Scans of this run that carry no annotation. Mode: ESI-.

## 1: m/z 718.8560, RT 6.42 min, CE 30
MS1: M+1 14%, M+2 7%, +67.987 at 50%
98.0855/9.7
174.9559/72.7
189.0123/10.1
211.0252/9.7
242.9436/100.0
256.8530/9.7
306.8155/8.9
310.9309/25.0
378.9206/10.5
491.3537/10.0
524.9052/9.1
593.0247/9.0

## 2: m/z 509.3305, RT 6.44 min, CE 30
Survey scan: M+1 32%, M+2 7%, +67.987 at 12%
96.9597/3.2
108.0872/4.0
174.9560/10.3
297.8860/4.8
304.9142/8.1
320.7717/3.5
359.2927/3.4
374.2302/3.8
406.7553/4.0
422.4599/4.3
509.3304/100.0

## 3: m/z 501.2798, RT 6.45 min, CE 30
79.9569/2.3
81.9528/2.4
88.8790/2.1
92.9279/8.8
97.0598/2.2
102.9567/10.5
135.1672/2.2
228.9033/8.4
248.0708/2.1
273.2094/2.3
283.2643/46.8
284.2681/11.7
285.2706/19.0
346.1562/2.1
407.8292/2.4
430.7613/2.3
501.2753/100.0

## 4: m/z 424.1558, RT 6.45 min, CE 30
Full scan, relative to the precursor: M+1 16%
84.9385/14.5
84.9906/15.5
99.9258/100.0
100.9336/95.9
113.1162/14.1
116.9285/31.7
144.9231/19.4
165.1455/13.1
211.7636/14.3
308.7812/14.5
335.7554/13.8
379.1592/44.8
379.6962/17.4

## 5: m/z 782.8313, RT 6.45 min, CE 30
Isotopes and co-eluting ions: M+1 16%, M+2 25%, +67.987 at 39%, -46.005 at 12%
102.0315/22.5
102.9566/58.9
112.9854/44.0
116.0556/21.1
122.0189/26.2
128.0249/23.8
138.9397/24.1
191.7743/24.3
238.9189/25.3
238.9319/100.0
306.9197/74.7
388.1001/25.7
425.0213/23.8
536.5322/24.6

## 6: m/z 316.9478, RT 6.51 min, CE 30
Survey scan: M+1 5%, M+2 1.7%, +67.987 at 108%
112.9855/100.0
173.4873/3.6

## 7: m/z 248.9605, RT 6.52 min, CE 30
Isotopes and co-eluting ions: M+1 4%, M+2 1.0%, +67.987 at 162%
75.3341/2.1
75.7242/2.1
76.5324/2.5
100.8209/2.5
112.9638/2.0
112.9855/100.0
173.4895/7.9
213.8855/2.2

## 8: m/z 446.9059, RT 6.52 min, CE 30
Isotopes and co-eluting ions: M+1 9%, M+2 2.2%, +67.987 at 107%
146.9610/3.7
174.9560/100.0
242.9433/10.1

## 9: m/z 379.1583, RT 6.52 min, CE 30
99.9255/6.6
100.9332/3.4
116.9287/11.6
127.8761/2.2
146.9612/22.1
174.9560/100.0
237.7706/2.2
251.8017/2.7
267.9930/2.1
311.1696/3.1
335.1698/2.8
372.0555/2.3
379.1597/4.9

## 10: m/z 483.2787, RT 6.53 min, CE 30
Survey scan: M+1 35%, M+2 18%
112.9851/7.9
136.0769/6.0
254.0636/6.3
266.8260/7.0
279.2328/8.6
283.2641/19.8
288.0695/6.9
335.1594/7.1
356.4262/6.4
384.4465/7.3
399.9015/6.8
483.2787/100.0

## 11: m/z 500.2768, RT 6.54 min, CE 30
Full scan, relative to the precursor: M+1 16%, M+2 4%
79.9571/3.5
80.9650/1.0
212.8582/1.0
236.8853/1.0
277.2238/1.0
283.2644/21.7
284.2679/41.8
359.9777/0.9
420.3214/1.9
500.2771/100.0

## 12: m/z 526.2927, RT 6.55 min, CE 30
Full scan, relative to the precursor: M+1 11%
89.0773/5.5
105.9662/4.8
233.9539/5.4
250.0529/4.9
309.2802/19.9
310.2834/38.5
447.2669/6.5
520.6378/5.5
526.2927/100.0

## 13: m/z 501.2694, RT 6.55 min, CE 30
92.9277/14.6
102.9568/17.7
102.9599/3.4
170.9446/5.5
228.9025/8.8
231.8635/3.9
233.8223/3.9
283.2643/49.2
284.2677/14.0
285.2708/20.0
473.8439/3.7
501.2751/100.0

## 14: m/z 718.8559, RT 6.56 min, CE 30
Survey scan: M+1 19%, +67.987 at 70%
80.9015/7.4
82.9227/8.3
110.0057/7.2
111.1501/8.0
174.9561/48.4
242.9438/100.0
310.9320/26.9
337.0741/7.6
405.9355/9.4
614.1190/9.4
655.7468/9.9

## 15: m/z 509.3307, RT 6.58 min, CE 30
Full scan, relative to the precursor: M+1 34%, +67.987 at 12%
76.0165/7.2
96.9598/7.2
122.0607/6.5
156.9716/7.4
174.9559/24.3
240.0029/7.0
263.8388/6.7
304.9141/20.3
392.0669/7.6
509.3306/100.0

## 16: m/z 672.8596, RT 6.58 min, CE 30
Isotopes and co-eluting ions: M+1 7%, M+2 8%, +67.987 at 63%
112.9854/100.0
118.9572/17.7
180.9732/36.6
248.9603/79.3
286.2324/14.8
406.8690/25.4
455.8998/15.6

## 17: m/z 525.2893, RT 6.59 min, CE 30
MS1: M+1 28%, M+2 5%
79.9571/2.8
84.0906/1.7
156.9709/2.1
309.2800/51.4
390.4620/2.3
525.2895/100.0

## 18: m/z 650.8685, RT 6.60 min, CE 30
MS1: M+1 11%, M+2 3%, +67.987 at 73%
81.9384/5.6
174.9561/100.0
242.9436/98.6
310.9314/12.2
353.7419/6.6
381.7893/6.0
406.8323/6.9
429.7205/5.5

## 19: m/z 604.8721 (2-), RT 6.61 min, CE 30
82.5057/8.2
87.1954/7.5
112.9856/72.0
129.0765/7.1
138.3328/7.5
148.1312/8.8
173.4832/16.8
173.4913/13.8
176.1864/7.8
180.9729/44.0
217.0624/8.6
221.8248/8.3
227.9565/9.4
248.9604/100.0
257.4071/7.0
316.9477/12.1
325.6570/7.9
354.1926/8.2
381.0378/8.5
512.0793/8.3
558.4597/8.6
560.8854/9.6
641.4446/8.5
656.0599/8.9
724.9158/9.7
992.7483/10.4

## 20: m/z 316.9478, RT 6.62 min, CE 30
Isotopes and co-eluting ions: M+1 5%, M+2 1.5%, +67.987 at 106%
112.9854/100.0
173.4843/2.6

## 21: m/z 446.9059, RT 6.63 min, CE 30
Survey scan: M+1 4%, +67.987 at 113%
146.9610/4.1
174.9561/100.0
242.9431/9.0

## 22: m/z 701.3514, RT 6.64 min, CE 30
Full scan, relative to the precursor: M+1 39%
100.9335/100.0
110.9060/11.4
112.9851/9.4
129.1661/10.3
158.9752/51.7
220.2683/12.4
246.0461/9.7
266.7308/9.7
299.7483/10.2
336.2292/9.8
444.2223/10.4
455.1596/10.3
678.4965/10.6

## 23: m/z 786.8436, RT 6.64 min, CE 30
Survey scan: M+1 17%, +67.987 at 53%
94.1066/15.5
115.0754/14.0
115.9797/16.1
133.8840/15.4
169.9581/15.7
174.9557/45.1
212.1416/15.9
228.0350/14.7
241.1862/15.1
242.9437/100.0
266.0887/14.5
297.2918/15.0
304.9403/15.7
310.9312/33.4
371.3363/16.8
629.6116/15.0
640.4952/16.2
697.2712/17.0

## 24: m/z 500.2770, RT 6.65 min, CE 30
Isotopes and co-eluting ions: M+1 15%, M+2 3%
79.9571/2.6
99.0341/1.3
243.7990/1.3
283.2643/21.7
284.2677/39.4
345.7182/1.3
391.1282/1.4
458.0488/1.5
485.0070/1.4
500.2771/100.0

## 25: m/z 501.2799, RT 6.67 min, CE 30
82.9466/6.7
92.9276/21.9
102.9565/24.9
102.9600/5.4
191.0213/5.1
228.9028/14.3
239.3003/5.6
283.2646/50.9
284.2676/20.0
285.2705/17.4
406.2167/7.8
458.8189/6.0
501.2746/100.0

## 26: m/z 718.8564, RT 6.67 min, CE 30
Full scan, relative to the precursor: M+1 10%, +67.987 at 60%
78.9075/8.3
80.0222/10.0
80.0249/7.5
80.1090/8.4
123.9227/8.0
174.9560/67.8
242.9435/100.0
310.9313/15.9
396.9546/8.6
511.0511/10.3
528.7533/9.0

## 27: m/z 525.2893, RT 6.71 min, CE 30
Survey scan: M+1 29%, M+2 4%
123.0898/2.3
174.9559/3.3
205.9769/2.5
264.3108/2.2
309.2798/53.7
406.4041/3.4
465.3053/4.4
525.2896/100.0

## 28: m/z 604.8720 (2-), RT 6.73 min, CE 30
91.8442/11.1
109.6469/10.7
112.9855/84.3
122.9516/11.5
143.0535/9.8
152.4843/11.8
173.4877/79.3
180.9734/43.8
226.0135/11.0
248.9606/100.0
270.3691/11.7
406.8792/11.6
406.9373/15.4
451.8871/14.5
1072.3424/12.4

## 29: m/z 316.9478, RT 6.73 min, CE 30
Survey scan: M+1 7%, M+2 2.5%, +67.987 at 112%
112.9855/100.0
173.4902/3.3

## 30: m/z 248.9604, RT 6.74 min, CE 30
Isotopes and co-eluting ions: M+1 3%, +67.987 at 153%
76.1359/2.4
98.5975/2.5
112.9855/100.0
118.8603/2.9
170.7434/2.4
173.4831/7.3
173.4923/4.9

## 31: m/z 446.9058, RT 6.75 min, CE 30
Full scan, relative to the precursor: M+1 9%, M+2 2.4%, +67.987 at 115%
146.9611/5.3
174.9560/100.0
242.9439/6.1

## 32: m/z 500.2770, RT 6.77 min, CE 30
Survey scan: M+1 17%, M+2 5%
82.0909/2.4
93.8649/2.3
283.2646/17.8
284.2678/36.4
290.9190/2.8
311.2957/7.8
338.7942/2.7
462.1006/3.2
500.2773/100.0

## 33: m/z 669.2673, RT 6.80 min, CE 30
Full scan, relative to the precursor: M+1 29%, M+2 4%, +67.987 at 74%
112.9851/3.1
126.9046/8.3
141.9343/2.6
192.9281/4.3
193.0614/3.1
206.9479/3.0
211.7981/2.8
222.2707/2.7
242.0573/3.3
245.9535/3.1
270.1457/3.1
305.3007/2.7
343.7515/3.1
465.2668/4.4
465.3044/100.0
517.2588/3.4
533.2910/3.3

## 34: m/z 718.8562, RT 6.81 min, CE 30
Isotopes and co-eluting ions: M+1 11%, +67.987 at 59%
174.9559/76.3
181.9938/10.6
242.9439/100.0
249.0056/11.3
268.1204/10.3
310.9297/26.2
439.4701/11.6
501.0737/13.7
570.5454/12.3

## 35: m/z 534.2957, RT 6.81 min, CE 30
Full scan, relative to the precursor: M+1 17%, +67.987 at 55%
82.8950/3.2
96.9598/5.2
241.8633/4.9
261.1695/3.8
341.0248/3.8
402.4203/4.5
465.3024/4.0
466.2706/5.0
466.3076/100.0
476.6530/3.7
489.1543/4.0

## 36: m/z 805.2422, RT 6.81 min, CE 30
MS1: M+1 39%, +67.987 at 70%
112.9855/13.1
148.8135/11.4
148.8208/19.1
148.8276/28.9
148.8356/44.2
148.8428/21.4
148.8497/21.2
148.8566/11.9
148.8633/9.3
148.8701/9.1
158.9649/8.3
163.1020/9.0
209.0149/9.1
291.2255/9.1
411.9987/10.0
465.3053/100.0
533.2927/23.2
612.4441/9.9
714.3380/10.8
754.5906/8.8
758.0351/11.1

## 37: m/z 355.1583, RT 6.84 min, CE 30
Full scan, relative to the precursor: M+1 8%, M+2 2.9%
84.9386/26.2
99.9257/11.1
100.9335/25.3
116.9284/100.0
225.2219/2.4
293.1581/10.6
309.8513/2.1
311.1683/26.6
337.1474/5.7
355.1581/50.9

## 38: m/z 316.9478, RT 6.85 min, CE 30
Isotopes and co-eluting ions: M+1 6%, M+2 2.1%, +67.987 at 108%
112.9855/100.0
173.4893/2.3

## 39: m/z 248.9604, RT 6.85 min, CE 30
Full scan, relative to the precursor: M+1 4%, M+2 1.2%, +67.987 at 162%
112.9855/100.0
173.4823/3.2
173.4915/5.1

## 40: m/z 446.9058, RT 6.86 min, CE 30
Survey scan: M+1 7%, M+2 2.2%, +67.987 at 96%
146.9611/5.7
174.9561/100.0
242.9436/10.7

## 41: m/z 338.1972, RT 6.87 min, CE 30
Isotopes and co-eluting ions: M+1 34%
82.9703/13.2
122.8433/15.5
140.1532/14.2
148.8119/27.1
148.8193/35.8
148.8260/36.6
148.8340/80.2
148.8415/33.3
148.8481/34.4
148.8551/19.8
148.8758/16.1
148.9569/15.1
221.1546/100.0
235.1214/92.3

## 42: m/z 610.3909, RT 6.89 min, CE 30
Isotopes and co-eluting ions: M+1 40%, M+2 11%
116.9285/11.3
293.1577/3.4
311.1681/8.5
355.1584/100.0

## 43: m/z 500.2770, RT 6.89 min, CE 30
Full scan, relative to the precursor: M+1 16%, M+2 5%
79.9572/2.5
241.2670/2.8
283.2638/22.7
284.2678/33.2
311.2957/11.5
406.4135/3.2
420.3189/3.0
425.8590/2.6
465.5604/3.2
472.2882/2.9
500.2773/100.0

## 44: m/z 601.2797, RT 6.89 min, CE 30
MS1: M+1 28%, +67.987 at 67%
192.9285/8.6
344.6647/3.5
368.9056/3.8
409.2766/4.4
465.3046/100.0
533.2907/4.3

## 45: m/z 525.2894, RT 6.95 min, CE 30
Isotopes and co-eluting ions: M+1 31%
138.9784/3.8
146.0900/4.1
148.8154/3.6
177.1481/3.9
193.9962/3.9
273.0485/3.9
309.2799/49.0
433.8170/4.2
465.3047/6.6
525.2894/100.0

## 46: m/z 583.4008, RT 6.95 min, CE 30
117.0712/4.1
173.0327/4.6
174.9561/87.6
240.0347/5.1
242.9438/51.3
286.0848/31.3
310.9313/5.6
369.9693/4.1
387.2078/4.7
530.3441/4.1
583.4010/100.0

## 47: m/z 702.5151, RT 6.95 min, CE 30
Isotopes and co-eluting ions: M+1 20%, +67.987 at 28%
127.0513/45.9
145.0617/28.9
209.1840/17.2
263.7745/14.2
300.8956/15.8
332.8553/13.5
381.8762/16.0
421.2747/19.5
433.4076/17.7
474.6703/14.6
654.8256/18.1
702.5179/100.0

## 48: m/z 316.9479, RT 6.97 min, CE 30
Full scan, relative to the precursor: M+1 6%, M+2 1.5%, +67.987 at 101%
112.9854/100.0

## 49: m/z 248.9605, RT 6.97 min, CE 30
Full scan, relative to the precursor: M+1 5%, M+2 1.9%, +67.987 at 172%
112.9855/100.0
173.4898/9.9
234.5820/2.2

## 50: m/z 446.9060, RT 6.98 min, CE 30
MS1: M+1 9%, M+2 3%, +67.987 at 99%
146.9610/6.2
174.9560/100.0
242.9442/11.7

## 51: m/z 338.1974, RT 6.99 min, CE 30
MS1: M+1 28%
127.8821/21.9
148.8303/100.0
148.8530/36.3
221.1547/71.4
235.1214/93.0

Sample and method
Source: Helicoverpa armigera
Acquired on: Thermo Fusion Tribrid Orbitrap
Sample: method: negative mode; material: whole larvae; medium: artificial diet; treatment: artificial diet (control); time: mid response (12-24 h); sample source: Mid
Data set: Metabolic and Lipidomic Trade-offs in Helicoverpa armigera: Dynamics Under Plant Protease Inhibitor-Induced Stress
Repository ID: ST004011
